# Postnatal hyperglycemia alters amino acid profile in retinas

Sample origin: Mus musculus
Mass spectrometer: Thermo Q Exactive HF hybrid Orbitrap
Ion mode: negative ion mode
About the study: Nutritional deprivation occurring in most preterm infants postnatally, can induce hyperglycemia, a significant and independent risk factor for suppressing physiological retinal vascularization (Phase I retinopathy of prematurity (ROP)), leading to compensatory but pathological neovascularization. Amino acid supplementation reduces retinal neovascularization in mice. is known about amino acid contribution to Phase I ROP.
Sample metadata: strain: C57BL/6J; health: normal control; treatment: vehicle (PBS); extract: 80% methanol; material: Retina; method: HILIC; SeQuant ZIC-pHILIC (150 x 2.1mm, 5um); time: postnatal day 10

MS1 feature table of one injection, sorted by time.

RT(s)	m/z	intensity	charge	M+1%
1523	518.7515	1.7e4	-	-
1523	314.8506	1.7e4	-	-
1524	512.6853	1.4e5	-	-
1524	179.9286	1.1e5	-	-
1524	636.6867	1.1e5	1	25
1524	218.9133	8.6e4	-	-
1524	362.8599	8.3e4	-	-
1524	514.6833	7.5e4	-	-
1524	382.8438	7.3e4	-	-
1524	612.6422	6.1e4	-	-
1524	698.6873	5.0e4	1	21
1524	712.5987	3.5e4	-	-
1524	222.8602	3.1e4	-	-
1524	614.6400	2.4e4	-	-
1524	738.6413	2.3e4	-	-
1524	98.9474	2.2e4	-	-
1524	194.8677	2.2e4	-	-
1524	392.7748	2.0e4	-	-
1524	122.0235	1.7e4	-	-
1526	172.9250	1.0e5	-	-
1526	74.9666	1.0e5	-	-
1526	139.9441	9.6e4	-	-
1526	256.8693	8.8e4	-	-
1526	440.7692	5.3e4	-	-
1526	296.8234	5.0e4	-	-
1526	422.7975	3.4e4	-	-
1526	467.7736	2.7e4	-	-
1526	524.7079	2.6e4	-	-
1526	620.7127	2.5e4	-	-
1526	244.8926	2.5e4	-	-
1526	144.9533	2.3e4	-	-
1526	190.8909	2.1e4	-	-
1526	605.6869	2.1e4	-	-
1526	506.7286	2.0e4	-	-
1526	370.8046	1.9e4	-	-
1526	478.7256	1.9e4	-	-
1526	905.0677	1.7e4	-	-
1527	240.8568	1.6e5	-	-
1527	236.7939	8.2e4	-	-
1527	340.8132	7.6e4	-	-
1527	198.8530	6.6e4	-	-
1527	138.9904	5.6e4	-	-
1527	95.9673	4.7e4	-	-
1527	496.7114	4.0e4	-	-
1527	212.8792	3.6e4	-	-
1527	238.7914	1.9e4	-	-
1527	568.6515	1.9e4	-	-
1527	280.8501	1.8e4	-	-
1527	194.9359	1.7e4	-	-
1528	210.8811	1.6e5	-	-
1528	115.9744	7.9e4	-	-
1528	93.0176	5.4e4	-	-
1528	239.8620	5.1e4	-	-
1528	302.8574	3.3e4	-	-
1528	525.7067	3.0e4	-	-
1528	700.6854	2.8e4	-	-
1528	72.9574	2.3e4	-	-
1528	154.8802	2.2e4	-	-
1528	123.9794	2.1e4	-	-
1528	606.6847	2.0e4	-	-
1528	256.8604	2.0e4	-	-
1528	401.8189	2.0e4	-	-
1528	202.9067	1.9e4	-	-
1528	197.9203	1.7e4	-	-
1529	238.8644	1.3e5	-	-
1529	139.9450	8.5e4	-	-
1529	236.7966	5.7e4	-	-
1529	183.9644	5.1e4	-	-
1529	198.8548	4.7e4	-	-
1529	354.8277	2.5e4	-	-
1529	555.7077	2.4e4	-	-
1531	160.9852	1.3e5	-	-
1531	140.0043	9.0e4	-	-
1531	141.9786	5.0e4	-	-
1531	154.9493	2.2e4	-	-
1531	72.9798	2.1e4	-	-
1531	202.9171	1.8e4	-	-
1532	156.9384	1.9e4	-	-
1532	150.9584	1.7e4	-	-
1533	140.9714	2.7e4	-	-
1533	486.7513	2.6e4	-	-
1533	120.0038	2.2e4	-	-
1533	586.7077	1.9e4	-	-
1533	98.9474	1.7e4	-	-
1534	134.9148	3.1e4	-	-
1534	91.0364	2.5e4	-	-
1534	94.9961	2.2e4	-	-
1536	93.0177	6.2e4	-	-
1536	91.0388	3.1e4	-	-
1538	160.9117	9.0e4	-	-
1538	160.9860	8.0e4	-	-
1538	140.0050	5.2e4	-	-
1538	236.9279	3.6e4	-	-
1539	116.9356	1.3e5	-	-
1539	93.0177	5.8e4	-	-
1539	116.9807	5.7e4	-	-
1539	198.9562	1.8e4	-	-
1541	91.0053	2.3e4	-	-
1542	336.8086	2.2e4	-	-
1545	160.9118	6.3e4	-	-
1545	116.9370	4.8e4	-	-
1546	139.9449	2.5e4	-	-
1547	91.0054	2.2e4	-	-
1550	93.0177	5.6e4	-	-
1557	398.7917	2.2e4	-	-
1557	91.0050	2.2e4	-	-
1558	480.7376	2.0e4	-	-
1560	94.9629	2.4e4	-	-
1561	92.0243	3.0e4	-	-
1561	91.0388	2.9e4	-	-
1561	94.9963	2.4e4	-	-
1561	376.8009	1.8e4	-	-
1563	96.9762	6.8e4	-	-
1563	342.8251	5.7e4	-	-
1563	93.0177	5.5e4	-	-
1563	404.8256	2.3e4	-	-
1563	464.7638	2.0e4	-	-
1564	304.8694	2.9e4	-	-
1564	320.8345	2.0e4	-	-
1565	260.8794	8.9e4	-	-
1565	382.8179	2.9e4	-	-
1567	360.8271	2.3e4	-	-
1568	326.8513	5.6e4	-	-
1568	92.0242	3.6e4	-	-
1568	448.7899	2.2e4	-	-
1569	426.7987	1.7e4	-	-
1572	238.8884	6.3e4	-	-
1574	244.9054	9.9e4	-	-
1574	178.9331	5.1e4	-	-
1574	366.8438	2.9e4	-	-
1574	304.8605	1.8e4	-	-
1576	288.8954	2.0e4	-	-
1576	432.8157	1.9e4	-	-
1578	278.8811	3.3e4	-	-
1580	114.9353	3.7e4	-	-
1582	344.8530	3.6e4	-	-
1585	93.0177	5.8e4	-	-
1585	310.8774	5.1e4	-	-
1586	91.0388	2.4e4	-	-
1587	410.8249	2.4e4	-	-
1587	416.8419	2.2e4	-	-
1589	350.8700	3.1e4	-	-
1594	96.9589	1.4e5	-	-
1594	114.9352	3.5e4	-	-
1596	91.0388	2.5e4	-	-
1597	91.0051	2.1e4	-	-
1601	93.0178	5.4e4	-	-
1608	94.9631	2.6e4	-	-
1608	94.9964	2.2e4	-	-
1608	95.9845	1.7e4	-	-
1609	91.0366	2.0e4	-	-
1614	94.9960	2.3e4	-	-
1619	93.0178	5.3e4	-	-
1625	92.0243	3.3e4	-	-
1627	91.0051	2.1e4	-	-
1632	114.9352	3.6e4	-	-
1632	94.9626	2.4e4	-	-
1633	93.0177	5.1e4	-	-
1633	91.0389	2.6e4	-	-
1633	94.9965	2.2e4	-	-
1638	92.0242	3.4e4	-	-
1638	94.9960	2.3e4	-	-
1638	91.0365	2.1e4	-	-
1647	154.9463	3.1e4	-	-
1656	94.9960	2.2e4	-	-
1661	91.0050	2.0e4	-	-
1662	93.0178	5.4e4	-	-
1665	92.0242	3.5e4	-	-
1666	91.0367	2.0e4	-	-
1667	94.9961	2.2e4	-	-
1670	91.0389	2.5e4	-	-
1674	96.9763	6.5e4	-	-
1674	91.0051	2.1e4	-	-
1683	94.9963	2.2e4	-	-
1683	91.0365	2.2e4	-	-
1684	92.0242	3.4e4	-	-
1692	93.0178	5.2e4	-	-
1701	94.9959	2.2e4	-	-
1705	93.0178	5.5e4	-	-
1706	91.0055	1.9e4	-	-
1708	94.9631	2.5e4	-	-
1709	94.9959	2.1e4	-	-
1709	91.0363	2.0e4	-	-
1716	91.0051	2.0e4	-	-
1716	94.9626	2.0e4	-	-
1720	92.0242	3.4e4	-	-
1727	94.9631	2.6e4	-	-
1727	94.9965	2.0e4	-	-
1730	96.9589	1.4e5	-	-
1730	91.0389	3.0e4	-	-
1732	93.0178	5.4e4	-	-
1732	91.0053	2.1e4	-	-
1738	91.0364	2.1e4	-	-
1741	106.0399	1.5e5	1	5
1741	94.9959	2.2e4	-	-
1741	107.0352	2.1e4	-	-
1749	93.0178	5.6e4	-	-
1760	94.9626	2.2e4	-	-
1764	91.0051	2.1e4	-	-
1768	91.0369	2.0e4	-	-
1770	93.0177	5.9e4	-	-
1771	94.9959	2.1e4	-	-
1773	91.0362	1.8e4	-	-
1775	91.0389	3.1e4	-	-
1777	94.9632	2.6e4	-	-
1777	91.0055	1.9e4	-	-
1778	96.9589	1.4e5	-	-
1779	93.0178	4.8e4	-	-
